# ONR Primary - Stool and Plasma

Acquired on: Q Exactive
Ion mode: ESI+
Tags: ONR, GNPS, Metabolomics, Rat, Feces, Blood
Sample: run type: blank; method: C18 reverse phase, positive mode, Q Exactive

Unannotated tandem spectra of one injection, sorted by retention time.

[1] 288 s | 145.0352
#	mass/charge	rel_int
1	84.9603	11
2	97.0080	9
3	102.9705	3
4	117.0701	5
5	121.9664	12
6	122.0194	100
7	145.0352	5

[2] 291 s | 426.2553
#	mass/charge	rel_int
1	184.0560	9
2	269.1364	17
3	276.9133	10
4	299.1435	11
5	426.2546	100

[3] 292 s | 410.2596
#	mass/charge	rel_int
1	92.8591	7
2	136.1774	7
3	156.0875	8
4	229.0745	16
5	247.0849	15
6	277.8892	9
7	351.1839	17
8	369.1967	74
9	387.2047	45
10	388.2099	16
11	410.2603	100

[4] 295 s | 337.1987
#	mass/charge	rel_int
1	67.0549	3
2	81.0707	3
3	93.0706	2
4	99.0809	2
5	105.0700	2
6	113.0599	3
7	119.0858	2
8	127.0755	4
9	133.1017	2
10	135.1163	2
11	175.2283	2
12	273.1868	2
13	284.3152	2
14	305.0824	2
15	318.2117	2
16	318.2448	3
17	319.1907	4
18	337.1990	100

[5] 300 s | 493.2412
#	mass/charge	rel_int
1	108.8787	6
2	125.0958	8
3	137.0593	8
4	189.1115	8
5	225.0452	6
6	245.1385	7
7	248.3058	7
8	249.1101	57
9	252.9782	6
10	305.1363	18
11	493.2382	100

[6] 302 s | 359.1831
#	mass/charge	rel_int
1	56.9612	6
2	89.0611	7
3	131.8679	8
4	137.0597	8
5	165.0715	6
6	167.0345	7
7	177.1628	7
8	223.0321	6
9	307.2602	6
10	323.1979	16
11	341.2079	15
12	356.8720	7
13	359.1814	100

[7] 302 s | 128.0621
#	mass/charge	rel_int
1	53.0393	6
2	55.0550	7
3	56.9657	9
4	58.0714	5
5	59.9311	7
6	67.0549	18
7	69.0706	9
8	72.0816	6
9	75.0804	5
10	81.0705	14
11	83.0861	13
12	85.0073	7
13	85.0655	6
14	86.9564	10
15	86.9645	8
16	109.1014	15
17	122.0196	8
18	128.0623	100

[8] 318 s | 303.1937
#	mass/charge	rel_int
1	55.0551	7
2	81.0704	8
3	91.0551	6
4	95.0860	9
5	109.1016	11
6	121.1009	7
7	123.1173	7
8	133.1015	7
9	135.0799	7
10	137.0595	9
11	147.1163	7
12	173.1327	8
13	239.1782	7
14	243.0999	5
15	256.2145	16
16	257.1902	7
17	285.1826	6
18	303.1938	100

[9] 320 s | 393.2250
#	mass/charge	rel_int
1	51.9650	4
2	59.0237	4
3	104.9409	4
4	135.8265	4
5	159.1170	9
6	172.1870	5
7	201.2072	5
8	224.8211	4
9	242.1560	5
10	276.9619	4
11	333.1715	8
12	335.2183	6
13	351.1834	36
14	352.1883	14
15	369.1937	25
16	370.1976	10
17	393.2220	100

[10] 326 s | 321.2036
#	mass/charge	rel_int
1	67.0546	2
2	70.8857	2
3	71.0862	2
4	81.0707	2
5	105.0697	2
6	121.1011	3
7	131.0850	3
8	137.0936	2
9	173.1317	2
10	177.1281	2
11	254.0348	2
12	257.1891	2
13	271.3342	2
14	275.2008	3
15	297.1379	2
16	303.1943	6
17	304.1938	2
18	321.2034	100

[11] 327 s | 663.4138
#	mass/charge	rel_int
1	213.0796	20
2	229.0744	29
3	231.0901	19
4	241.0745	5
5	243.0902	15
6	247.0847	16
7	259.0846	4
8	261.1006	8
9	333.1732	15
10	351.1835	56
11	352.1868	5
12	369.1944	100
13	370.1985	8
14	387.2032	4
15	392.2116	7
16	663.4137	4

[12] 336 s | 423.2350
#	mass/charge	rel_int
1	67.0550	45
2	81.0703	29
3	93.0704	28
4	107.0861	18
5	109.1013	42
6	115.0339	17
7	177.1270	18
8	283.8796	16
9	423.2299	100
